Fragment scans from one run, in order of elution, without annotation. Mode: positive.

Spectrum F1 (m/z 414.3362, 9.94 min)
S [over 50%]: m/z 414.3351
M [10 to 50%]: m/z 412.3245
W [up to 10%]: m/z 98.0937,99.0954,103.0479,109.1065,111.0552,123.0992,131.0819,139.0837,145.0520,266.0960,268.0756,269.1102,277.9001,282.1451,284.1308,286.1064,289.1022,295.1175,296.1120,299.1031,317.0822,319.1219,328.1563,329.0997,338.1761,352.1219,369.1270,379.1659,382.3179,395.1088,396.1615,398.1701,412.1737,412.6582

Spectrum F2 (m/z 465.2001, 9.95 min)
S [over 50%]: m/z 378.1546
M [10 to 50%]: m/z 379.1592,405.1765
W [up to 10%]: m/z 110.0526,119.0890,121.0479,157.0822,243.0807,260.0863,268.0773,272.0909,275.1343,288.0155,303.0931,307.1059,320.1910,322.0515,325.1443,342.1387,351.1555,352.1664,356.0780,372.0818,380.1571,390.1198,415.1798,416.3179,419.1024,421.1784,422.1780,435.2260,446.3242,447.1581,448.1477,463.1167,463.2195

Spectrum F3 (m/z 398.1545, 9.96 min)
S [over 50%]: m/z 398.1537
M [10 to 50%]: m/z 97.0720,130.0571,266.1000,396.1625
W [up to 10%]: m/z 95.0462,115.0544,118.0650,131.0628,132.0513,140.0999,255.1015,256.0999,259.0905,265.1338,272.1007,277.0946,288.0797,302.1228,319.1871,323.1312,334.0503,334.1916,336.1563,339.1040,347.0930,349.1592,350.1579,351.1416,362.2400,372.1287,378.1778,379.1652,380.2003,382.1287,382.3207

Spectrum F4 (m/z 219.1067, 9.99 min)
S [over 50%]: m/z 91.0492,103.0530,115.0514,117.0688,130.0706
M [10 to 50%]: m/z 92.0507,93.0737,95.0814,104.0583,105.0653,106.0658,107.0435,108.0367,109.0214,110.0406,110.9867,113.0090,115.1450,116.0720,119.0842,121.0245,123.1062,126.0736,127.0521,128.0647,129.0694,131.0866,132.0804,144.0820,147.0480,149.1027,154.0318,166.0591,175.1179,175.1875,219.1083

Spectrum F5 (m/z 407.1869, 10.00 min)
S [over 50%]: m/z 147.0912,279.1321,378.1585
M [10 to 50%]: m/z 106.0578,130.0627,280.1388,296.1413,331.0946,379.1700,388.1494,392.1646
W [up to 10%]: m/z 104.0583,111.0388,117.0694,119.0658,145.0740,259.1170,261.1676,265.0875,274.2914,278.1391,289.1355,290.0782,312.1245,337.1083,343.1878,347.1348,359.0667,364.2003,366.1409,374.0830,387.1426,387.3043,389.1497,391.1685,405.1258

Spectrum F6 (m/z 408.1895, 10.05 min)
S [over 50%]: m/z 147.0911,279.1350
M [10 to 50%]: m/z 130.0624,280.1366,408.1847
W [up to 10%]: m/z 103.0573,120.0727,133.0616,135.0881,148.0995,267.0938,281.1280,293.1145,329.1013,378.1572,379.1528,406.1357

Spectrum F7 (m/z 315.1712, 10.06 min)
S [over 50%]: m/z 315.1685
M [10 to 50%]: m/z 134.0591,300.1548
W [up to 10%]: m/z 94.0661,96.0780,97.0766,105.0677,106.0638,107.0465,108.0454,110.0553,123.0654,124.0704,125.0798,129.0634,130.0684,132.0335,135.0649,147.0778,148.0949,152.0700,267.0760,268.1130,269.1086,270.1104,271.1014,274.1417,279.1170,281.0382,284.1257,285.1340,295.1050,297.1230,298.1170,299.1307,313.1728

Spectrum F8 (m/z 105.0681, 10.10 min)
S [over 50%]: m/z 49.6575

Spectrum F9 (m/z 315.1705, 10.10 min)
S [over 50%]: m/z 315.1715
M [10 to 50%]: m/z 134.0560,300.1571
W [up to 10%]: m/z 91.0543,94.0590,96.0850,99.0710,104.0489,105.0902,106.0636,107.0548,108.0537,110.0084,110.0646,120.0444,121.0867,124.0780,130.0682,137.0868,140.0703,152.0790,164.1039,267.0640,268.1422,269.1104,271.1175,274.1212,281.0918,284.1133,287.1466,296.1255,297.1342,298.1637,299.1778,302.0524,313.1402

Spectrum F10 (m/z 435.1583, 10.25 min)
S [over 50%]: m/z 303.1997,417.1512,433.3377
M [10 to 50%]: m/z 94.0365,99.0399,107.0615,117.0586,130.0708,132.0863,138.0205,147.0840,262.1035,263.1254,272.0815,281.0945,285.1677,291.1279,293.1345,296.0904,308.0705,345.2296,355.1042,357.1305,357.2233,367.1017,387.1394,392.1086,399.1494,405.1492,416.1681,418.1684,419.1844,420.1382,432.3506,432.9353,433.1673

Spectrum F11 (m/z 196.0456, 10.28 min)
S [over 50%]: m/z 104.0486,106.0666,107.9986,109.0116,117.0567
M [10 to 50%]: m/z 89.0371,92.9760,94.9927,97.0233,102.0429,103.0481,105.0655,110.0059,110.9937,111.9979,113.9950,118.0581,120.0410,121.0109,121.0672,122.0099,123.0108,124.0178,125.0151,130.0102,135.0580,136.0217,149.0257,152.0151,178.0319,179.9878,181.0237
W [up to 10%]: m/z 91.0303,107.0622,116.0481,155.0189

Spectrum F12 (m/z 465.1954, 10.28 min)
S [over 50%]: m/z 378.1530
M [10 to 50%]: m/z 333.1174,379.1573,405.1790
W [up to 10%]: m/z 244.0873,334.1374,380.1528,381.1592,406.1911,421.1714,463.2029

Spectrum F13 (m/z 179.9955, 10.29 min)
S [over 50%]: m/z 109.0764,138.0783,139.0836
M [10 to 50%]: m/z 90.0300,93.0507,94.0592,95.0558,96.0579,97.0613,98.0689,99.9948,106.0453,107.0507,108.0779,109.0025,110.0868,111.0934,111.9904,112.1251,116.0573,117.0501,117.9767,118.0579,120.0657,121.0707,122.0818,123.0994,134.0880,136.0219,136.1161,139.0000,145.0731
W [up to 10%]: m/z 127.0677,132.0795,140.0945,143.1624

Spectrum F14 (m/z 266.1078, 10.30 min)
S [over 50%]: m/z 108.0416,121.0484
M [10 to 50%]: m/z 91.0566,94.0396,95.0633,107.0514,109.0654,114.0846,117.0537,122.0899,130.0607,131.0589,132.0532,134.0416,135.0781,136.0482,138.0871,145.0154,145.0700,150.9994,151.0782,181.0279,250.1131,258.1067,264.0745,264.2094
W [up to 10%]: m/z 92.0567,103.0449,104.0446,105.0590,110.0730,115.0729,120.0629,125.0659,143.0567,249.0804

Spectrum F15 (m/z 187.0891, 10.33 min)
S [over 50%]: m/z 91.0523,115.0532,117.0540,118.0494,119.0480,120.0447,187.0862
M [10 to 50%]: m/z 89.0283,93.0435,95.0412,102.0504,103.0541,104.0519,105.0562,107.0556,108.0474,116.0537,121.0412,131.0654,132.0668,159.0888,160.0729,161.0760
W [up to 10%]: m/z 92.0436,94.0582,98.0176,106.0437,111.0570,114.0807,128.0438,130.0472,133.0746,142.0624,143.0785,144.1321,171.0784

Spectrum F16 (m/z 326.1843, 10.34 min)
S [over 50%]: m/z 326.1850
M [10 to 50%]: m/z 298.1869
W [up to 10%]: m/z 91.0491,98.0550,105.0700,111.1031,124.0626,125.0692,128.0405,130.0616,132.0425,135.0904,137.0724,145.0773,146.0558,147.0888,158.0538,163.1184,187.0425,187.1337,193.1357,263.1507,265.0720,266.1200,270.1279,271.1091,279.1295,281.1455,294.0643,299.1112,299.2029,308.1567,309.1896,310.1276,310.2622,324.1549

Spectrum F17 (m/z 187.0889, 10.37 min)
S [over 50%]: m/z 91.0486,119.0456,120.0425,187.0882
M [10 to 50%]: m/z 89.0310,92.0510,103.0513,104.0481,105.0530,107.0469,115.0537,116.0503,117.0555,118.0469,129.0450,130.0594
W [up to 10%]: m/z 85.0036,90.0409,93.0365,101.0368,102.0399,111.0556,121.0453,131.0595,132.0554,133.0488,134.0593,141.0516,143.0618,144.0688,146.0661,155.0685,156.0750,158.0807,169.1021,185.0630

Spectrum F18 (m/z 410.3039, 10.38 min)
S [over 50%]: m/z 410.3045
M [10 to 50%]: m/z 395.2801
W [up to 10%]: m/z 98.0925,99.0995,109.0634,350.2817,351.2859,352.2908,366.2615,378.2789,380.2572,382.3105,394.2761,396.2845,397.2883,408.2881

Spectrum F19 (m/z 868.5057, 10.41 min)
S [over 50%]: m/z 156.0405,178.0477,286.1006,311.1011,345.2090,363.1201,364.0260,375.1703,438.1297,449.0954,451.2546,485.3277,527.2010,534.2668,611.2296,617.0965,812.9978
M [10 to 50%]: m/z 282.0913,299.1437,397.1536,398.0943,398.1957,404.1935,406.1753,431.1756,437.1375,439.8367,449.1986,450.0927,452.1148,462.1816,463.0637,474.1572,502.0210,532.2256,858.7332

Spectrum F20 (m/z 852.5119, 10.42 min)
S [over 50%]: m/z 852.5141
W [up to 10%]: m/z 99.0954,269.1190,278.1203,290.0481,315.1956,336.1330,376.1945,415.1612,437.8045,442.1437,450.8676,451.3340,476.0736,481.1437,481.9451,482.1347,543.9914,551.1691,553.3623,556.2067,564.1721,578.1917,581.4150,600.1696,605.2167,634.1297,667.1999,732.0462,733.1728,745.6786,827.7650,833.2412,848.8995,849.1346,850.0636

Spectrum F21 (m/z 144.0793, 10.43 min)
S [over 50%]: m/z 117.0556,144.0776
M [10 to 50%]: m/z 89.0288,91.0566,92.0526,102.0916,113.0246,115.0483

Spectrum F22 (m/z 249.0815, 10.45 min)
S [over 50%]: m/z 103.0494,115.0525,118.0408
M [10 to 50%]: m/z 90.0438,94.0564,97.0671,98.0638,101.0221,104.0546,105.0595,107.0526,109.0656,117.0352,119.0492,121.0736,129.0627,130.0435,135.0904,136.0503,146.0304,163.0374,249.0782
W [up to 10%]: m/z 89.0336,91.0491,106.0569,110.0350,116.0548,122.0780,131.0627,132.0560,133.0737,144.0589,145.0254,155.0902,177.0503,203.0795

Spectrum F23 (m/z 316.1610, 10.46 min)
S [over 50%]: m/z 270.1592,298.1554,316.1572
M [10 to 50%]: m/z 104.0497,106.0591,108.0745,114.0377,130.0647,132.0392,144.0437,146.0591,256.1031,271.1518,288.1787,297.1311,299.1317
W [up to 10%]: m/z 98.9622,100.0732,103.0476,110.0542,111.0462,115.0468,123.0207,123.0746,128.0736,134.0550,140.0682,141.1190,272.1486,280.1377,281.1554,284.0963,296.1168,297.7961,300.1308,314.2035

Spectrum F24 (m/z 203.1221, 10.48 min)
S [over 50%]: m/z 115.0536,117.0606,144.0808
M [10 to 50%]: m/z 91.0503,116.0585,143.0732,145.0815
W [up to 10%]: m/z 89.0349,90.0399,92.0531,103.0523,118.0640,127.0526,128.0522,129.0505,142.0650,155.0604

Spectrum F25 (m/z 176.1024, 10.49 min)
S [over 50%]: m/z 103.0516,130.0634
M [10 to 50%]: m/z 102.0402,104.0520,128.1052,131.0685
W [up to 10%]: m/z 89.0338,91.0510,98.0535,99.0619,117.0559,129.1047

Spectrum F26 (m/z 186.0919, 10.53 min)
S [over 50%]: m/z 91.0512,103.0516,116.0586
M [10 to 50%]: m/z 98.0879,102.0421,104.0398,108.0454,112.1196,113.0318,119.0378,126.0382,128.0505,142.0653,152.0445
W [up to 10%]: m/z 103.9872,145.0644

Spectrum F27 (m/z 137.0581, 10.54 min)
S [over 50%]: m/z 91.0510
M [10 to 50%]: m/z 90.9965,91.1313,117.8180,120.0535
W [up to 10%]: m/z 91.7307

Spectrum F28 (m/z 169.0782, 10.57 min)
S [over 50%]: m/z 108.0669,121.0736,122.0805
M [10 to 50%]: m/z 107.0599,109.0778,123.0801
W [up to 10%]: m/z 91.0580,92.0458,93.0620,94.0614,105.0586,106.0625,106.8530,112.0153,113.0315,115.0444,116.0639,117.0824,119.0600,120.0710,123.9476,137.0656,146.9489

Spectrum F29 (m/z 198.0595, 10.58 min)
S [over 50%]: m/z 115.0506
M [10 to 50%]: m/z 95.0845,99.0618,102.0501,103.0785,104.0446,109.0583,140.0393
W [up to 10%]: m/z 89.0364,90.0337,93.0683,98.0497,98.1272,101.0320,107.0275,109.0094,110.0643,114.0361,114.9551,116.0568,118.0614,121.0614,123.1177,127.0650,129.0912,133.1271,139.1808,142.0875,146.1507,150.0107,170.1376

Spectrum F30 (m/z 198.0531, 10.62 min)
S [over 50%]: m/z 115.0491
M [10 to 50%]: m/z 90.0433,95.0980,99.0104,100.0611,101.0576,102.0422,106.1038,109.0037,109.0819,111.0967,116.0818,125.0194,125.1113,142.0625,143.0571
W [up to 10%]: m/z 99.0945,105.0139,116.9187,117.0130

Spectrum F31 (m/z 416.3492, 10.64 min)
S [over 50%]: m/z 416.3503
M [10 to 50%]: m/z 98.0919,414.3173
W [up to 10%]: m/z 94.0330,95.0785,105.0628,108.0518,110.0676,120.0773,122.0945,123.1111,132.0575,147.1669,151.0794,267.0853,268.1090,269.1475,270.0786,279.0958,285.0758,286.0926,287.0890,295.0492,298.1402,302.1125,307.0843,327.1151,353.0671,354.0865,370.2953,380.1477,383.0979,398.1892,398.3391,399.2052,400.1646

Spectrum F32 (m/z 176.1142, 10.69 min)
S [over 50%]: m/z 100.0711,128.1054
M [10 to 50%]: m/z 87.0568,89.9516,91.0719,93.0604,103.0498,104.0494,107.0513,111.9959,117.0459,119.0560,130.0630,142.8154
W [up to 10%]: m/z 64.0199,91.0160,92.0423,98.0124,105.0561,116.9690,118.9877,121.1513,132.1717,136.0185

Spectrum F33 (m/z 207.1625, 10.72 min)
S [over 50%]: m/z 91.0474,105.0610,106.0829,121.0696
M [10 to 50%]: m/z 101.0188,102.0911,103.0549,108.0728,110.0135,110.0733,114.0243,116.0503,117.0434,118.0692,119.0681,130.0623,131.0596,133.0904,135.0812,141.0422,143.0632,145.1113,159.0764,161.0798,190.0889,205.0957
W [up to 10%]: m/z 122.0284

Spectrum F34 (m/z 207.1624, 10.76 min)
S [over 50%]: m/z 89.0550,107.0578,116.0448
M [10 to 50%]: m/z 80.0491,94.0290,97.0671,99.0752,104.0021,106.0723,109.0704,117.0626,120.0814,122.0633,123.0889,124.0014,146.0562,162.0487,190.0860

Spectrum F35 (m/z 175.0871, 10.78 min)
S [over 50%]: m/z 128.1059,132.0691,175.0887
M [10 to 50%]: m/z 89.9518,98.0547,100.0754,102.0447,102.9640,103.0497,104.0493,105.0466,106.0512,107.0537,108.0505,110.0605,116.0308,118.0573,119.0556,130.0644,131.0697,134.0488,135.0566,145.0985,148.1099
W [up to 10%]: m/z 92.0275,111.0732,122.0526,133.0605,144.0788,146.0520

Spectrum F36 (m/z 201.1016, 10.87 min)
S [over 50%]: m/z 95.0583,96.0551
M [10 to 50%]: m/z 91.0447,94.9906,98.9764,102.0477,103.0471,110.0566,112.0132,113.0439,115.0546,117.0749,123.0508,143.0718,156.0731,159.0895,161.1026
W [up to 10%]: m/z 95.9940,106.0502,114.9884,116.0459,118.0582,123.9863,125.0601,129.0912,137.0486

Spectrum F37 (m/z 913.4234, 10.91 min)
S [over 50%]: m/z 614.2656,615.2618,616.2679
M [10 to 50%]: m/z 300.1376,303.1703,350.1407,452.1999,586.2841,587.2676,598.2476,617.2849
W [up to 10%]: m/z 261.1395,288.1702,289.1347,299.1269,301.1385,302.0938,304.1599,305.1228,323.1557,351.1562,376.1339,400.0905,411.1759,425.1902,434.1896,435.1920,451.1986,453.2090,513.1968,567.0830,569.2436,588.2580,595.2551,597.2507,614.9722

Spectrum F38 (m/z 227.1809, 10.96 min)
S [over 50%]: m/z 114.0890
M [10 to 50%]: m/z 86.0904,96.0762,98.0909,113.0332,154.1610
W [up to 10%]: m/z 94.0571,95.0784,97.0021,97.0685,99.0988,103.0350,104.0387,105.0459,107.0543,109.1057,110.0951,111.1040,112.1111,114.9594,115.0991,117.0567,122.0864,123.0168,125.1127,126.0948,126.9729,129.0249,137.0716,138.0936,139.9760,140.9810,155.1711,161.0373,164.1041,182.1483

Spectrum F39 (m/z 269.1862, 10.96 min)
S [over 50%]: m/z 269.1845
M [10 to 50%]: m/z 121.0737,122.0824
W [up to 10%]: m/z 91.0471,94.0587,96.0773,103.0678,104.0471,105.0661,106.0641,107.0597,108.0763,109.0764,115.0492,117.0587,123.0868,128.0558,131.0564,133.0802,134.0808,135.0939,136.0885,144.0644,147.0948,148.1087,149.0998,163.1266,191.1461,227.1699,233.1639,251.1794,252.1802,253.1016,254.1557,267.0872,267.1519

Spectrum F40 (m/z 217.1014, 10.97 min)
S [over 50%]: m/z 107.0518,145.0764
M [10 to 50%]: m/z 91.0520,93.0460,104.0503,105.0564,108.0594,109.0717,115.0507,117.0583,118.0634,119.0624,120.0637,131.0642,159.0545,174.0728,202.0687
W [up to 10%]: m/z 88.0086,92.0504,97.0620,103.0557,112.0263,114.0425,116.0501,121.0678,123.0780,130.0415,136.0345,142.0542,144.1291,146.0616,147.0887,151.0695,156.0658,173.0815,175.0823

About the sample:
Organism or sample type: Bacteria (unidentified marine isolate)
Instrument: micrOTOF-Q II
Study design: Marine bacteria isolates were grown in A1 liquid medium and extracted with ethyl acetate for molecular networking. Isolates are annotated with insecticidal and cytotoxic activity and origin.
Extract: ethyl acetate
Medium: A1 liquid medium
Insecticidal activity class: C
Material: bacterial culture extract
Method: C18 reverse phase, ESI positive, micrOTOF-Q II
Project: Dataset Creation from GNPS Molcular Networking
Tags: Marine, Bacteria
